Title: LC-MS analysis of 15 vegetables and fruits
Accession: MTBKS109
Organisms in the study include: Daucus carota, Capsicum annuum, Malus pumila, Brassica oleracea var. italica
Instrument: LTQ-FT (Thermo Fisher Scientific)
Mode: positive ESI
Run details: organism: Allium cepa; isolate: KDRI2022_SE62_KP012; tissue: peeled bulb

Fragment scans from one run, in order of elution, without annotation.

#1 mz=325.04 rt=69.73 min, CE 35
# high, > 25 %
268.13
# mid, 5–25 %
128.88; 160.90; 234.94; 269.23
# low, ≤ 5 %
96.81; 104.83; 112.94; 130.89; 136.92; 138.92; 144.93; 163.05; 169.04; 182.99; 200.95; 203.07; 212.01; 216.97; 289.05; 306.24; 307.19

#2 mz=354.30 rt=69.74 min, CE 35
# high, > 25 %
313.17; 336.18
# mid, 5–25 %
308.16; 318.35; 331.04; 337.25; 354.23
# low, ≤ 5 %
184.49; 188.77; 196.04; 228.30; 252.29; 269.20; 272.98; 280.11; 287.24; 294.14; 295.24; 296.24; 300.17; 310.33; 332.31

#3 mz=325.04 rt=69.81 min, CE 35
# high, > 25 %
268.11
# mid, 5–25 %
112.87; 128.96; 130.89; 160.85; 168.98; 234.94; 269.21
# low, ≤ 5 %
96.90; 104.90; 110.84; 137.07; 139.04; 142.93; 144.90; 162.87; 173.00; 182.93; 201.02; 203.01; 212.06; 307.24

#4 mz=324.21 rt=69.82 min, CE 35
# high, > 25 %
268.12
# low, ≤ 5 %
212.12; 306.06

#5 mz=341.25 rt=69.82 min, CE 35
# high, > 25 %
325.20
# low, ≤ 5 %
122.93; 247.18; 269.14; 294.19; 307.25

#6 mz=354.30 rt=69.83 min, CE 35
# high, > 25 %
313.19; 330.96; 336.19
# mid, 5–25 %
264.01; 296.26; 309.60; 337.24
# low, ≤ 5 %
159.84; 174.09; 182.90; 223.21; 224.93; 232.13; 235.87; 238.55; 267.01; 279.02; 280.11; 295.24; 301.50; 318.32; 321.34

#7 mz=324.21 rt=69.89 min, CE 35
# high, > 25 %
268.12
# low, ≤ 5 %
212.08; 306.07

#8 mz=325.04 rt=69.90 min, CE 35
# high, > 25 %
129.01; 130.93; 309.24
# mid, 5–25 %
97.00; 112.96; 132.93; 140.94; 146.87; 160.87; 162.89; 168.98; 171.09; 201.01; 202.93; 212.98; 236.97; 250.97; 269.23; 270.26; 291.10; 299.17; 308.34

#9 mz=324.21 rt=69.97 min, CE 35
# high, > 25 %
268.13
# low, ≤ 5 %
212.12; 306.20

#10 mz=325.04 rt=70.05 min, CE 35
# high, > 25 %
128.95; 130.84; 309.26
# mid, 5–25 %
111.02; 112.92; 132.96; 138.90; 142.93; 144.96; 146.95; 160.88; 162.76; 168.96; 200.85; 202.99; 212.92; 237.07; 249.25; 250.81; 270.20; 291.21; 308.17

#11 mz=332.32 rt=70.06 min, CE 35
# high, > 25 %
297.28; 315.22
# low, ≤ 5 %
193.01; 273.02; 280.30; 285.29; 287.15; 296.60; 305.05

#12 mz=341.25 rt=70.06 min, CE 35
# high, > 25 %
325.18
# mid, 5–25 %
307.22
# low, ≤ 5 %
247.24; 297.18; 299.29; 308.18

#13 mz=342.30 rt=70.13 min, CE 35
# high, > 25 %
308.29; 326.24
# low, ≤ 5 %
284.01; 290.36; 295.17; 302.43; 327.06

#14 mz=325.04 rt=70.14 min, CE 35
# high, > 25 %
269.17
# mid, 5–25 %
128.90; 129.93; 160.98; 161.91; 168.95; 212.98; 236.04; 247.15; 268.13; 270.18; 307.33; 308.22
# low, ≤ 5 %
113.87; 123.07; 130.97; 144.98; 170.05; 201.92; 214.67; 234.85; 290.28

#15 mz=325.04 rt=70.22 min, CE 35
# high, > 25 %
268.10
# mid, 5–25 %
128.92; 130.93; 160.93; 234.94; 269.21; 289.16; 306.25; 307.23
# low, ≤ 5 %
96.93; 104.85; 110.88; 112.89; 143.02; 144.84; 162.89; 168.88; 183.08; 201.08; 212.07; 247.19; 271.28

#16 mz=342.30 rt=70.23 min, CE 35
# high, > 25 %
325.16
# mid, 5–25 %
307.21
# low, ≤ 5 %
290.27

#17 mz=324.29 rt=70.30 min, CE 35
# high, > 25 %
268.11; 289.17; 306.25
# low, ≤ 5 %
120.99; 123.04; 135.05; 148.99; 193.08; 207.08; 212.06; 247.22; 261.25; 263.23; 265.32; 269.21; 271.29; 277.18; 294.26; 307.30

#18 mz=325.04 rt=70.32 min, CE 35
# high, > 25 %
268.13; 306.23
# mid, 5–25 %
269.23; 289.15; 307.19
# low, ≤ 5 %
108.93; 128.93; 130.96; 144.99; 160.94; 169.03; 193.06; 212.15; 234.92; 247.10; 263.24; 265.19; 271.13; 277.26; 290.23; 294.31; 296.33

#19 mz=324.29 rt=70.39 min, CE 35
# high, > 25 %
268.11; 289.20; 306.18
# mid, 5–25 %
247.24; 263.29; 271.26
# low, ≤ 5 %
120.94; 122.95; 134.95; 137.09; 140.08; 149.11; 192.97; 207.08; 212.04; 245.28; 261.14; 265.25; 277.26; 294.27; 296.24; 307.22

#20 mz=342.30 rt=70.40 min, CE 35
# high, > 25 %
325.19
# mid, 5–25 %
290.33; 307.22
# low, ≤ 5 %
248.25; 264.37; 272.23; 289.63

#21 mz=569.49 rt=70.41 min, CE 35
# high, > 25 %
238.24; 342.26; 369.21; 495.24; 533.49; 536.62; 550.95
# mid, 5–25 %
306.22; 323.34; 324.58; 371.00; 408.59; 413.50; 423.32; 424.45; 460.04; 465.28; 480.92; 509.28; 525.03; 551.74; 552.40

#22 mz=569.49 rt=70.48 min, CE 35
# high, > 25 %
342.27; 551.01
# mid, 5–25 %
306.50; 353.41; 369.27; 411.25; 423.19; 441.37; 451.29; 468.53; 470.10; 479.98; 481.24; 485.19; 488.17; 489.39; 509.19; 525.12; 533.35; 537.68; 549.14; 560.17

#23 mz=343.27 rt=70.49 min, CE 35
# high, > 25 %
325.20
# mid, 5–25 %
290.23; 307.26; 324.14
# low, ≤ 5 %
262.38; 289.25; 306.21

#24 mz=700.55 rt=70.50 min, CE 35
# high, > 25 %
342.35; 664.16; 682.12; 683.44
# mid, 5–25 %
247.35; 277.13; 282.95; 289.42; 323.24; 345.16; 375.39; 426.86; 450.50; 464.93; 505.39; 527.43; 530.33; 592.15; 596.10; 618.32; 630.09; 685.36

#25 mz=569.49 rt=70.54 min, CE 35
# high, > 25 %
324.32; 342.21; 369.20; 381.26; 423.43; 507.35; 526.72; 533.45; 550.88; 551.55
# mid, 5–25 %
208.94; 266.12; 283.01; 349.32; 365.12; 368.18; 455.59; 465.16; 481.35; 508.66; 523.18; 549.32

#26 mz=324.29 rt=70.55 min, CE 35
# high, > 25 %
269.11; 290.21; 307.18
# mid, 5–25 %
128.96; 235.04; 247.36; 264.18; 268.15; 272.23; 289.07
# low, ≤ 5 %
160.92; 163.12; 206.93; 208.09; 248.29; 266.22; 267.42; 278.25; 279.13; 295.09; 297.22; 308.17

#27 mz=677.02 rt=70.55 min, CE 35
# high, > 25 %
219.04; 315.03; 319.42; 422.34; 429.54; 501.03; 504.17; 514.06; 532.97; 542.31; 565.25; 582.82; 586.09; 591.30; 616.24; 630.71; 632.21; 633.85; 640.95; 641.88; 658.07; 659.01

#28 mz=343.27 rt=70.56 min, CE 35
# high, > 25 %
324.16; 325.19
# mid, 5–25 %
290.31; 306.47; 307.34
# low, ≤ 5 %
247.37; 248.29; 272.20; 289.17

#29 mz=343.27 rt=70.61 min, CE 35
# high, > 25 %
324.15; 325.20
# mid, 5–25 %
290.27; 307.34
# low, ≤ 5 %
122.92; 247.20; 248.26; 264.34; 272.17; 289.26; 306.31

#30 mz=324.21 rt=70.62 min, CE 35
# high, > 25 %
268.14; 289.21; 306.22
# mid, 5–25 %
247.28; 263.22; 271.26; 294.29
# low, ≤ 5 %
120.93; 122.90; 135.03; 139.99; 149.03; 175.12; 184.05; 193.18; 207.18; 212.05; 259.31; 261.35; 265.28; 277.27; 307.16
